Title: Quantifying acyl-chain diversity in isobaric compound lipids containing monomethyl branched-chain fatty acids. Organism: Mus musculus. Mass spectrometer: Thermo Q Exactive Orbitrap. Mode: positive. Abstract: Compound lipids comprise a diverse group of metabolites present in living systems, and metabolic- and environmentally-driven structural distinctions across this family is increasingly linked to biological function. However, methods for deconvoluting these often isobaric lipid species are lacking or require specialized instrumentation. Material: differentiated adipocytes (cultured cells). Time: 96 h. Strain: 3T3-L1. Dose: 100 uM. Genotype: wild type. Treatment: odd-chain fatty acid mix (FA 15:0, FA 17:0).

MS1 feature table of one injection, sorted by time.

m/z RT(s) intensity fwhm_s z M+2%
906.8852 1776 7.1e5 14 1 20
1147.0574 1777 3.8e5 11 1 33
795.7265 1778 4.4e5 3 - -
1002.9420 1780 4.1e5 10 1 -
1121.0418 1782 4.5e5 9 1 32
936.8956 1785 3.8e6 7 1 22
941.8509 1785 3.6e5 8 1 28
822.7541 1786 3.2e6 3 1 -
850.7851 1786 2.7e6 3 1 29
848.7700 1786 2.3e6 3 1 -
836.7697 1786 1.9e6 3 1 -
820.7389 1786 1.9e6 5 1 -
824.7686 1786 1.5e6 3 1 15
834.7544 1786 1.4e6 3 1 -
876.8011 1786 1.3e6 3 1 -
864.8009 1786 1.3e6 3 1 -
808.7389 1786 1.2e6 3 1 -
862.7860 1786 1.2e6 4 1 -
878.8157 1786 1.1e6 3 1 -
794.7229 1786 8.9e5 5 1 -
810.7535 1786 7.8e5 5 1 18
846.7543 1786 7.5e5 4 1 -
806.7235 1786 6.3e5 5 1 -
796.7381 1786 6.1e5 3 1 -
874.7856 1786 5.6e5 3 1 -
818.7237 1786 5.4e5 5 1 -
890.8169 1786 5.2e5 3 1 -
792.7074 1786 4.9e5 4 1 -
892.8315 1786 4.8e5 5 - -
904.8325 1786 4.4e5 5 1 -
860.7702 1786 4.4e5 3 1 -
906.8458 1786 4.1e5 3 1 -
832.7391 1786 3.7e5 3 1 -
880.8694 1789 7.6e5 8 1 20
946.9170 1789 4.0e5 11 1 -
862.8583 1793 1.4e6 9 1 18
824.7683 1794 7.4e5 3 - -
876.8011 1794 6.1e5 3 1 -
837.7734 1794 6.0e5 3 - -
864.8014 1794 5.7e5 3 - -
863.7923 1794 3.7e5 2 - -
855.8293 1798 3.5e5 7 1 16
976.9266 1798 1.6e6 10 - -
920.9012 1798 5.2e5 16 1 -
956.9507 1798 4.2e5 8 1 24
978.9333 1800 4.0e5 10 1 -
878.8156 1800 5.0e5 2 - -
825.7726 1800 3.9e5 2 - -
977.9300 1801 1.1e6 10 - -
848.7700 1806 8.2e5 3 - -
836.7699 1806 6.3e5 3 - -
808.7386 1806 4.2e5 3 - -
950.9111 1812 1.4e6 8 1 23
846.7544 1814 5.1e5 5 - -
822.7541 1817 1.7e6 5 1 -
850.7855 1817 1.4e6 5 1 -
848.7699 1817 1.4e6 7 1 -
820.7389 1817 1.2e6 9 1 -
836.7697 1817 1.1e6 5 1 -
824.7684 1817 8.8e5 5 1 -
834.7545 1817 8.1e5 9 1 -
808.7387 1817 7.9e5 5 1 -
876.8012 1817 7.6e5 5 1 -
862.7860 1817 7.3e5 3 1 -
864.8004 1817 6.5e5 5 1 -
878.8159 1817 5.2e5 5 1 -
794.7230 1817 5.2e5 6 1 -
806.7235 1817 4.1e5 5 - -
810.7532 1817 4.0e5 9 1 12
874.7855 1817 3.8e5 5 1 -
796.7381 1817 3.7e5 9 - -
818.7231 1817 3.5e5 5 1 -
894.8849 1818 5.6e5 9 1 21
391.2633 1820 3.7e5 36 1 -
990.9424 1825 1.5e6 9 1 25
391.3108 1834 3.6e5 26 1 -
964.9268 1841 9.9e5 9 1 27
836.7695 1857 8.8e5 3 - -
824.7687 1857 7.5e5 3 - -
851.7888 1857 6.2e5 3 - -
864.8008 1857 6.1e5 2 1 25
876.8009 1857 5.9e5 3 - -
821.7422 1857 5.7e5 3 - -
835.7577 1857 4.0e5 2 - -
838.7827 1857 3.7e5 2 - -
890.8891 1857 3.5e5 10 1 -
864.8003 1869 6.1e5 1 - -
822.7536 1875 2.3e6 1 1 -
850.7846 1875 1.9e6 1 1 26
848.7691 1875 1.8e6 1 1 -
820.7383 1875 1.5e6 1 - -
836.7693 1875 1.5e6 1 1 -
824.7678 1875 1.2e6 1 1 13
876.8008 1875 9.9e5 1 1 -
862.7853 1875 8.8e5 1 1 -
864.8003 1875 8.2e5 1 1 29
878.8152 1875 7.3e5 1 1 -
794.7226 1875 6.4e5 1 - -
846.7540 1875 5.6e5 1 1 -
810.7530 1875 5.5e5 1 1 15
890.8162 1875 4.7e5 1 1 -
796.7376 1875 4.7e5 1 - -
874.7853 1875 4.3e5 1 - -
818.7227 1875 4.2e5 1 1 -
892.8317 1875 3.7e5 1 1 -
822.7540 1888 2.0e6 3 - -
850.7847 1888 1.5e6 3 1 29
836.7695 1888 1.3e6 3 1 -
824.7683 1888 8.6e5 4 1 -
862.7854 1888 7.4e5 3 1 -
864.8002 1888 6.9e5 4 1 -
878.8157 1888 5.6e5 3 1 -
890.8164 1888 3.7e5 3 - -
848.7697 1891 1.7e6 3 1 -
820.7386 1891 1.5e6 3 1 -
823.7576 1891 9.9e5 4 - -
834.7543 1891 9.6e5 3 1 -
808.7384 1891 8.9e5 3 1 -
876.8009 1891 8.6e5 3 1 -
794.7227 1891 6.6e5 3 1 -
846.7541 1891 5.7e5 3 1 -
806.7232 1891 4.8e5 3 - -
818.7231 1891 4.0e5 3 - -
874.7858 1891 3.9e5 3 - -
792.7071 1891 3.7e5 3 1 -
822.7537 1895 2.3e6 1 1 -
850.7847 1895 1.8e6 1 1 27
820.7386 1895 1.8e6 1 1 -
848.7697 1895 1.8e6 1 1 -
836.7693 1895 1.6e6 1 1 -
824.7679 1895 1.1e6 1 1 13
834.7542 1895 1.1e6 1 1 -
808.7381 1895 1.0e6 1 1 -
862.7854 1895 9.0e5 1 1 -
876.8010 1895 9.0e5 1 1 -
864.7999 1895 7.8e5 2 1 30
846.7541 1895 7.1e5 1 1 -
794.7225 1895 7.1e5 1 1 -
878.8150 1895 6.3e5 1 1 30
806.7233 1895 5.6e5 1 1 -
810.7531 1895 5.6e5 1 1 15
818.7232 1895 5.5e5 1 1 -
796.7375 1895 4.7e5 1 1 10
874.7859 1895 4.4e5 1 1 -
792.7072 1895 4.1e5 1 1 -
890.8165 1895 3.9e5 1 1 -
